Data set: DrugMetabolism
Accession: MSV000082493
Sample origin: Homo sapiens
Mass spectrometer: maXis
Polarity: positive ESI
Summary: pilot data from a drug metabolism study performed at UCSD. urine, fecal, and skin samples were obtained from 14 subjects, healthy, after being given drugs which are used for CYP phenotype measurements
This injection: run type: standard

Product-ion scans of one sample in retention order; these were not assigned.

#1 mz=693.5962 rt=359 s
196.144 (199) | 280.801 (172) | 313.303 (177) | 360.814 (193) |
387.272 (183) | 417.078 (156) | 423.319 (161) | 439.320 (279) |
452.132 (172) | 495.745 (172) | 534.830 (145) | 549.489 (258) |
551.517 (161) | 658.744 (226) | 674.577 (145) | 675.602 (999) |
676.612 (575) | 676.710 (188) | 678.597 (177) | 691.450 (204) |
691.515 (285) | 691.963 (150)

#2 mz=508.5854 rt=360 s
86.105 (52) | 107.963 (45) | 184.886 (61) | 190.902 (48) |
198.866 (39) | 218.924 (39) | 235.976 (56) | 247.239 (52) |
251.144 (45) | 256.265 (50) | 274.270 (39) | 284.277 (59) |
300.804 (63) | 338.791 (48) | 347.764 (65) | 353.893 (58) |
429.309 (76) | 439.181 (45) | 447.336 (52) | 448.970 (46) |
453.195 (50) | 508.584 (999)

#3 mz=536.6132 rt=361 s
80.947 (8) | 198.863 (9) | 281.293 (25) | 282.282 (58) |
283.287 (5) | 299.307 (46) | 300.308 (27) | 471.799 (5) |
489.810 (13) | 534.607 (10) | 536.614 (999)

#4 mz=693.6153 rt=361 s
133.979 (49) | 216.921 (53) | 220.904 (51) | 267.922 (40) |
406.941 (51) | 438.014 (40) | 439.319 (78) | 440.314 (80) |
451.718 (37) | 486.020 (40) | 575.366 (43) | 598.590 (44) |
618.613 (37) | 633.010 (43) | 671.624 (44) | 671.922 (61) |
675.429 (39) | 675.601 (86) | 676.603 (88) | 690.513 (58) |
691.507 (86) | 693.616 (999)

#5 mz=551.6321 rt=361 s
129.940 (52) | 158.969 (49) | 170.034 (44) | 179.934 (41) |
218.779 (62) | 223.103 (37) | 247.873 (27) | 280.258 (35) |
282.280 (72) | 298.346 (116) | 331.124 (30) | 397.186 (27) |
420.961 (34) | 464.350 (36) | 478.715 (31) | 495.602 (33) |
512.969 (32) | 534.396 (36) | 534.674 (30) | 537.288 (40) |
542.038 (33) | 551.632 (999)

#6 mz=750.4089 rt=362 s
131.054 (88) | 164.053 (140) | 187.000 (105) | 211.092 (91) |
256.829 (91) | 259.126 (76) | 377.735 (70) | 377.811 (111) |
507.907 (70) | 552.718 (82) | 561.044 (76) | 581.659 (73) |
691.468 (73) | 693.375 (99) | 704.200 (96) | 709.380 (999) |
710.383 (648) | 711.379 (412) | 712.395 (169) | 713.401 (70) |
746.600 (91) | 748.486 (82)

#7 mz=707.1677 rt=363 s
96.920 (17) | 107.968 (21) | 158.029 (16) | 252.135 (14) |
299.087 (18) | 314.942 (15) | 319.310 (18) | 344.743 (13) |
355.075 (33) | 357.060 (17) | 360.038 (21) | 361.013 (17) |
403.212 (14) | 410.081 (14) | 427.750 (17) | 448.119 (15) |
508.312 (14) | 537.325 (14) | 602.881 (15) | 644.007 (44) |
705.247 (22) | 707.169 (999)

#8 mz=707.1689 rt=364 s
141.972 (7) | 225.043 (11) | 267.000 (7) | 281.053 (10) |
282.055 (10) | 300.058 (14) | 355.070 (16) | 356.078 (10) |
357.066 (16) | 360.028 (10) | 361.021 (8) | 371.096 (28) |
372.097 (16) | 373.106 (11) | 374.099 (14) | 429.085 (7) |
430.097 (19) | 445.112 (8) | 446.132 (9) | 447.112 (13) |
644.008 (9) | 707.169 (999)

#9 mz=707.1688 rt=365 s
151.048 (6) | 223.062 (10) | 267.995 (9) | 278.826 (5) |
299.063 (6) | 357.080 (7) | 360.918 (6) | 371.110 (12) |
372.103 (12) | 373.110 (17) | 374.111 (9) | 429.090 (6) |
430.099 (8) | 431.085 (14) | 432.094 (7) | 445.129 (7) |
446.120 (17) | 447.116 (32) | 448.120 (10) | 644.020 (13) |
660.922 (7) | 707.169 (999)

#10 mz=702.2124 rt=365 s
207.031 (117) | 223.064 (569) | 224.069 (115) | 225.044 (202) |
267.000 (113) | 268.001 (221) | 281.051 (282) | 297.085 (115) |
299.063 (302) | 341.015 (224) | 355.073 (834) | 357.072 (115) |
359.028 (152) | 371.101 (999) | 372.098 (304) | 373.080 (124) |
429.091 (326) | 430.097 (180) | 445.120 (408) | 446.114 (126) |
447.112 (176) | 644.015 (167)

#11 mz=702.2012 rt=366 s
197.074 (257) | 207.036 (394) | 223.067 (825) | 256.836 (272) |
282.823 (340) | 297.036 (318) | 355.070 (900) | 356.067 (348) |
359.040 (469) | 370.163 (310) | 371.104 (643) | 372.096 (310) |
373.095 (340) | 429.089 (371) | 432.092 (310) | 445.113 (409) |
447.132 (999) | 514.961 (333) | 559.507 (280) | 560.544 (356) |
561.496 (325) | 699.964 (310)

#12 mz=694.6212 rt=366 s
140.067 (108) | 140.114 (81) | 200.042 (79) | 216.872 (79) |
297.073 (120) | 312.309 (106) | 323.132 (79) | 336.809 (77) |
357.084 (88) | 439.321 (77) | 448.864 (81) | 465.001 (72) |
476.708 (81) | 520.157 (79) | 521.340 (75) | 547.436 (77) |
559.545 (118) | 675.596 (373) | 676.611 (240) | 691.217 (75) |
692.440 (120) | 694.620 (999)

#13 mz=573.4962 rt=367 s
127.864 (59) | 148.981 (71) | 209.152 (61) | 221.085 (57) |
265.080 (52) | 304.928 (75) | 312.946 (87) | 321.996 (73) |
323.040 (67) | 323.106 (52) | 372.933 (65) | 379.839 (61) |
403.746 (71) | 404.798 (77) | 411.096 (71) | 460.682 (50) |
478.195 (50) | 503.831 (52) | 525.979 (79) | 570.597 (73) |
571.592 (61) | 573.503 (999)

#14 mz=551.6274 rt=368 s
115.966 (26) | 171.133 (25) | 256.820 (26) | 265.865 (28) |
279.278 (30) | 281.316 (24) | 282.285 (45) | 296.264 (51) |
297.821 (35) | 298.351 (89) | 299.295 (35) | 299.347 (23) |
303.801 (25) | 313.101 (35) | 315.296 (30) | 326.767 (28) |
365.194 (21) | 381.024 (28) | 384.696 (32) | 534.510 (28) |
549.508 (23) | 551.632 (999)

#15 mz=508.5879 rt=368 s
90.976 (108) | 96.919 (91) | 117.956 (75) | 125.096 (97) |
200.864 (77) | 209.067 (66) | 218.933 (155) | 222.182 (105) |
223.897 (105) | 237.114 (111) | 242.846 (80) | 254.838 (125) |
265.018 (97) | 277.144 (94) | 283.264 (66) | 355.071 (66) |
361.985 (89) | 396.935 (75) | 485.002 (127) | 506.225 (80) |
506.991 (91) | 508.582 (999)

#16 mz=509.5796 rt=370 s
80.948 (749) | 99.082 (607) | 166.856 (856) | 196.864 (464) |
243.850 (625) | 256.251 (607) | 264.858 (625) | 275.951 (553) |
283.845 (696) | 302.795 (482) | 339.150 (482) | 345.774 (535) |
361.160 (464) | 368.863 (678) | 371.813 (500) | 397.808 (625) |
423.194 (500) | 467.000 (535) | 486.017 (517) | 486.806 (571) |
506.379 (999) | 506.464 (464)

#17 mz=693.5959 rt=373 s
80.948 (282) | 196.866 (208) | 276.818 (161) | 329.822 (194) |
350.199 (161) | 384.831 (201) | 420.989 (161) | 438.311 (188) |
549.485 (194) | 591.012 (161) | 626.179 (228) | 629.006 (214) |
637.176 (201) | 657.442 (208) | 670.439 (282) | 675.596 (999) |
676.620 (530) | 677.596 (456) | 680.624 (201) | 691.445 (322) |
691.506 (228) | 691.952 (181)

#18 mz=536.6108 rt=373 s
107.965 (22) | 180.895 (12) | 200.992 (13) | 245.067 (13) |
281.300 (48) | 282.281 (182) | 283.285 (46) | 284.284 (12) |
284.329 (46) | 293.180 (10) | 299.270 (12) | 299.307 (77) |
309.099 (10) | 310.318 (20) | 318.797 (12) | 343.158 (11) |
382.803 (12) | 408.034 (12) | 426.225 (13) | 426.788 (13) |
489.806 (21) | 536.612 (999)

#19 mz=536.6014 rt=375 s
81.070 (90) | 83.019 (79) | 141.847 (90) | 175.936 (92) |
177.090 (79) | 196.981 (101) | 215.790 (90) | 253.096 (85) |
273.802 (83) | 281.300 (335) | 282.233 (83) | 282.281 (999) |
283.270 (101) | 299.304 (637) | 300.315 (160) | 336.794 (79) |
348.974 (108) | 358.920 (94) | 420.870 (94) | 463.266 (81) |
509.990 (97) | 534.591 (94)

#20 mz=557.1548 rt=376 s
80.944 (518) | 97.064 (555) | 135.116 (592) | 140.963 (703) |
169.051 (481) | 198.857 (574) | 226.027 (740) | 242.855 (999) |
247.095 (684) | 264.985 (555) | 279.126 (555) | 279.205 (500) |
281.827 (518) | 321.145 (481) | 340.116 (481) | 341.840 (574) |
342.779 (574) | 367.114 (481) | 407.124 (481) | 497.377 (666) |
537.427 (444) | 554.278 (518)

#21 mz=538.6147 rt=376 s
282.279 (148) | 283.286 (34) | 299.305 (24) | 519.522 (32) |
536.613 (999) | 538.619 (85)

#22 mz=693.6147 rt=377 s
115.962 (40) | 144.999 (47) | 279.009 (42) | 292.237 (33) |
308.879 (41) | 359.893 (48) | 414.795 (36) | 439.311 (37) |
441.331 (33) | 444.900 (37) | 456.789 (64) | 478.930 (46) |
551.500 (66) | 585.296 (36) | 590.063 (36) | 670.987 (42) |
675.592 (225) | 676.604 (130) | 677.544 (48) | 691.045 (41) |
691.473 (59) | 693.615 (999)

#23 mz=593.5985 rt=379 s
194.993 (125) | 223.033 (122) | 243.849 (119) | 254.824 (125) |
309.323 (420) | 310.312 (999) | 311.311 (619) | 312.911 (108) |
327.338 (430) | 328.337 (152) | 343.228 (125) | 348.287 (105) |
355.068 (166) | 409.998 (142) | 419.080 (122) | 423.038 (112) |
426.974 (152) | 462.717 (95) | 465.186 (132) | 591.424 (125) |
591.564 (98) | 593.605 (985)

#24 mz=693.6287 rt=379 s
107.967 (336) | 190.102 (461) | 190.900 (288) | 251.024 (384) |
312.299 (336) | 321.028 (403) | 327.985 (480) | 350.784 (307) |
397.238 (307) | 430.976 (403) | 439.320 (509) | 455.225 (317) |
476.863 (346) | 567.210 (298) | 622.357 (394) | 667.989 (355) |
675.562 (490) | 675.607 (999) | 676.618 (922) | 677.594 (836) |
678.601 (403) | 691.304 (384)

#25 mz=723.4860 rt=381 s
106.062 (50) | 123.081 (62) | 223.882 (67) | 344.781 (44) |
385.790 (40) | 391.300 (40) | 439.199 (56) | 495.268 (106) |
551.324 (139) | 552.332 (87) | 553.335 (39) | 607.402 (81) |
608.388 (61) | 626.783 (42) | 663.458 (350) | 664.450 (280) |
665.450 (48) | 683.924 (44) | 685.437 (999) | 686.443 (344) |
687.411 (42) | 721.515 (42)

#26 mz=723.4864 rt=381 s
222.982 (31) | 375.980 (26) | 383.145 (64) | 391.210 (26) |
439.199 (35) | 440.213 (48) | 495.262 (78) | 551.200 (46) |
551.328 (159) | 552.338 (83) | 554.024 (28) | 607.388 (91) |
608.400 (63) | 663.458 (275) | 664.460 (184) | 665.465 (45) |
666.047 (32) | 685.374 (52) | 685.435 (999) | 686.436 (330) |
687.450 (103) | 720.661 (33)

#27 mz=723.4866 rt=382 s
439.205 (24) | 440.213 (25) | 449.924 (23) | 495.267 (161) |
496.273 (39) | 551.329 (159) | 552.334 (46) | 553.338 (26) |
607.387 (145) | 608.396 (65) | 654.534 (23) | 663.382 (37) |
663.455 (374) | 664.460 (175) | 665.456 (46) | 665.491 (36) |
684.980 (25) | 685.336 (23) | 685.435 (999) | 686.439 (450) |
687.434 (74) | 721.684 (25)

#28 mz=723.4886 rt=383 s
329.878 (21) | 439.208 (37) | 495.268 (132) | 496.265 (53) |
551.331 (143) | 552.332 (34) | 607.391 (153) | 608.390 (64) |
609.403 (22) | 663.383 (29) | 663.452 (448) | 664.455 (175) |
665.457 (53) | 670.600 (21) | 685.309 (23) | 685.436 (999) |
686.367 (22) | 686.438 (282) | 687.447 (46) | 703.455 (38)

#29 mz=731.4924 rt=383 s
179.053 (91) | 184.881 (97) | 223.883 (125) | 244.855 (85) |
247.135 (113) | 257.849 (91) | 273.157 (128) | 336.801 (94) |
348.935 (88) | 361.985 (113) | 378.952 (107) | 494.667 (91) |
515.731 (88) | 551.332 (107) | 569.811 (94) | 622.627 (110) |
685.440 (198) | 686.437 (475) | 687.437 (999) | 687.510 (85) |
688.449 (265) | 693.087 (94)

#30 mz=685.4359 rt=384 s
427.391 (6) | 685.437 (999)
